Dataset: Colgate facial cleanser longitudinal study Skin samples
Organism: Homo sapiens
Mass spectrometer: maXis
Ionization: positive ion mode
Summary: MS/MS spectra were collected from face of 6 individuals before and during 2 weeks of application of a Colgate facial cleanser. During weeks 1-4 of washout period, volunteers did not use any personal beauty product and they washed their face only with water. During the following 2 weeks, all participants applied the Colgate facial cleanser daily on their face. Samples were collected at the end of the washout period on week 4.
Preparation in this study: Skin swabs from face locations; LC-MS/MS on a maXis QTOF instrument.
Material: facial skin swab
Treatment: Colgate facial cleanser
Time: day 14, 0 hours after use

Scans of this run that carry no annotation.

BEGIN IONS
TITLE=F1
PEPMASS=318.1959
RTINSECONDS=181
89.061 51
107.072 6
133.087 100
136.078 5
155.096 6
177.110 40
182.090 6
207.102 4
218.064 7
222.149 7
235.158 7
253.112 5
260.039 7
265.178 5
279.084 4
293.995 6
300.129 3
302.107 5
END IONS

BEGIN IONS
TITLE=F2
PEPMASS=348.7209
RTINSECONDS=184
89.060 83
103.076 10
117.091 10
119.074 9
131.068 9
133.084 100
134.090 20
159.088 11
161.118 14
167.072 10
177.111 32
180.077 13
217.085 10
221.141 27
274.161 11
319.098 13
340.204 14
347.194 11
END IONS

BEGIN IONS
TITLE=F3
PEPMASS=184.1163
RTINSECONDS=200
97.061 64
125.060 42
126.846 15
142.971 32
156.142 58
159.971 70
160.988 42
161.097 96
167.032 13
167.108 60
171.974 58
179.112 100
END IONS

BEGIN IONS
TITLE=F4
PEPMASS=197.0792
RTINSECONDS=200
79.001 4
197.079 100
END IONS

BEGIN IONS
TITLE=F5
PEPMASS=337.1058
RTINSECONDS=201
109.063 32
165.126 18
205.124 16
216.090 16
217.091 20
218.094 35
222.068 16
243.045 17
253.972 16
261.152 16
278.153 28
313.145 30
320.196 19
332.210 22
335.112 19
335.184 32
335.250 18
337.110 100
END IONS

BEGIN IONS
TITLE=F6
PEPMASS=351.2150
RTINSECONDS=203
109.102 7
127.069 9
130.085 5
135.085 7
171.068 9
177.090 5
178.064 7
209.148 5
227.050 7
227.179 7
235.098 9
273.142 7
277.099 5
317.155 5
332.153 8
333.201 10
349.187 6
351.211 100
END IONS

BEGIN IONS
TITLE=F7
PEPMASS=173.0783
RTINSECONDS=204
89.939 12
106.950 5
116.054 20
173.077 100
END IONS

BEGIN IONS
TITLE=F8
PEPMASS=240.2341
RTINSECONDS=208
83.053 4
125.096 9
126.023 3
130.097 11
133.090 15
179.161 8
181.059 12
186.071 12
187.152 8
196.124 9
200.206 14
205.116 12
221.154 8
223.114 7
223.167 7
240.235 100
END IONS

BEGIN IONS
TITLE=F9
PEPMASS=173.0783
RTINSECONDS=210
149.949 9
150.017 6
173.079 100
END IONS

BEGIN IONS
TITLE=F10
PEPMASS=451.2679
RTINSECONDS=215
159.092 17
175.133 22
197.129 15
207.023 17
208.067 16
243.142 18
245.139 15
246.074 16
247.181 18
257.088 16
261.105 15
305.208 15
313.221 22
336.238 16
413.213 19
415.193 19
449.264 16
451.263 100
END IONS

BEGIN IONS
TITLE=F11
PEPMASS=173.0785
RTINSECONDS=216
96.089 9
103.054 16
110.105 11
113.103 9
114.103 14
137.095 12
150.010 7
173.078 100
END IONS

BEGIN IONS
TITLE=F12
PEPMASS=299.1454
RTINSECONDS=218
105.035 7
163.158 7
168.091 6
171.136 6
191.844 2
196.925 2
197.065 9
212.080 6
219.124 7
221.236 12
225.146 8
231.019 6
237.116 9
257.248 26
265.150 6
283.276 13
299.149 100
END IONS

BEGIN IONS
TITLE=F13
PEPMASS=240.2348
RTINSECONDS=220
121.100 97
125.061 100
126.139 15
178.089 73
195.141 80
201.206 76
221.189 72
222.132 36
223.755 15
237.003 87
END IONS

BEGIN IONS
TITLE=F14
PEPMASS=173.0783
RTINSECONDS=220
135.021 6
173.079 100
END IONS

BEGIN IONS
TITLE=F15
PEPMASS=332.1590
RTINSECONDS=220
107.968 21
115.034 23
143.089 17
149.060 100
201.158 15
206.115 15
213.087 24
219.171 14
252.162 21
255.157 19
261.117 13
267.173 13
295.180 14
314.152 30
315.150 14
315.204 27
329.194 16
332.159 46
END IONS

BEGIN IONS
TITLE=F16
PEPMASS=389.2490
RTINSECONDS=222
110.105 6
111.043 5
140.069 7
159.116 7
180.073 6
195.027 8
206.128 8
283.172 5
289.036 5
306.085 5
327.124 4
342.208 4
352.246 5
353.194 5
354.264 7
355.224 4
358.125 7
389.250 100
END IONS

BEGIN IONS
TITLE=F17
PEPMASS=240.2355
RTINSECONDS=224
113.099 19
123.119 18
167.149 15
193.159 4
195.123 17
223.115 7
223.202 5
240.232 100
END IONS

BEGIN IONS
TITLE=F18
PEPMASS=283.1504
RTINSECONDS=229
163.153 15
164.084 10
165.085 13
165.128 17
181.192 10
183.101 7
203.183 13
213.183 9
224.074 12
243.229 8
247.237 11
249.180 15
263.077 10
265.144 8
265.253 7
266.257 11
267.148 6
283.153 100
END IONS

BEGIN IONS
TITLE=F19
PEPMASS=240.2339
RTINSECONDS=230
101.061 54
139.111 82
172.042 14
207.140 88
221.119 13
221.142 53
227.130 100
END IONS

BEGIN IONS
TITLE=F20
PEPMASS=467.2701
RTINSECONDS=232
114.135 24
115.042 29
150.096 24
163.076 31
175.146 18
177.115 44
193.043 18
195.097 24
233.066 28
252.126 18
265.159 20
307.178 18
347.177 21
359.012 24
369.144 25
464.268 19
465.242 29
467.273 100
END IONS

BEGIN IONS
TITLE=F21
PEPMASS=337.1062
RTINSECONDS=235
152.113 13
178.096 23
238.127 19
296.112 21
301.137 11
314.089 8
318.166 19
319.231 14
321.159 18
330.076 4
331.243 4
335.124 10
335.185 31
335.221 57
337.110 100
END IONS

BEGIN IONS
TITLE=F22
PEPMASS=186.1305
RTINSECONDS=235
95.012 11
99.062 23
125.101 34
125.138 4
139.074 19
139.112 21
145.086 17
145.107 52
146.104 29
163.114 70
167.116 19
181.130 14
186.129 100
END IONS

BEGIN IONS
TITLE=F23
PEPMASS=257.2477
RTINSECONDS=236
81.073 18
95.062 31
100.076 19
102.066 23
103.075 5
111.123 32
163.144 24
168.140 22
216.201 18
219.212 23
237.222 18
238.221 16
245.136 41
257.244 100
END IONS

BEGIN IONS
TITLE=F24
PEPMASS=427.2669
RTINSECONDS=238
119.975 11
143.115 13
221.113 11
249.116 10
251.059 9
253.082 11
253.103 9
261.126 9
371.199 10
384.864 13
393.210 23
393.233 16
407.167 16
408.256 14
410.253 10
411.241 9
425.277 10
427.264 100
END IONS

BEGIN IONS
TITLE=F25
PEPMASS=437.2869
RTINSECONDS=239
103.075 13
125.101 12
149.025 13
156.078 12
156.147 14
176.078 9
186.142 10
209.106 16
229.144 25
251.128 11
263.181 13
273.189 11
287.195 15
294.216 9
319.170 12
391.259 10
435.260 33
437.288 100
END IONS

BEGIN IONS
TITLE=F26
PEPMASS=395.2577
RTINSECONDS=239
101.060 24
103.074 18
122.043 19
125.100 19
143.105 26
173.066 19
175.116 23
191.142 19
205.107 24
205.131 23
207.139 34
211.132 20
211.152 26
212.203 70
213.205 24
269.073 24
337.251 30
395.257 100
END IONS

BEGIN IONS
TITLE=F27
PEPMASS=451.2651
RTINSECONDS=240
121.043 24
159.114 17
168.112 17
171.116 20
177.109 27
209.051 24
223.101 24
230.058 18
288.132 17
311.218 17
335.178 28
336.183 24
393.227 18
433.281 18
435.260 18
449.214 17
449.257 39
451.265 100
END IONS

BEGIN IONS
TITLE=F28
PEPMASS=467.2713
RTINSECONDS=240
109.099 9
121.039 12
122.045 8
166.052 9
167.111 8
232.142 12
251.126 36
280.168 9
293.182 9
310.138 7
352.231 9
425.093 10
430.296 7
449.269 7
449.292 11
450.279 12
465.245 13
467.272 100
END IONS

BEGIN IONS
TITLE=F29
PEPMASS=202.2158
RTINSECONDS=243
97.994 4
156.077 10
202.219 100
END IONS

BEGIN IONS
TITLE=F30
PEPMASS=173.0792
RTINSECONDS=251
109.105 7
117.019 7
151.935 8
154.098 11
169.971 9
173.078 100
END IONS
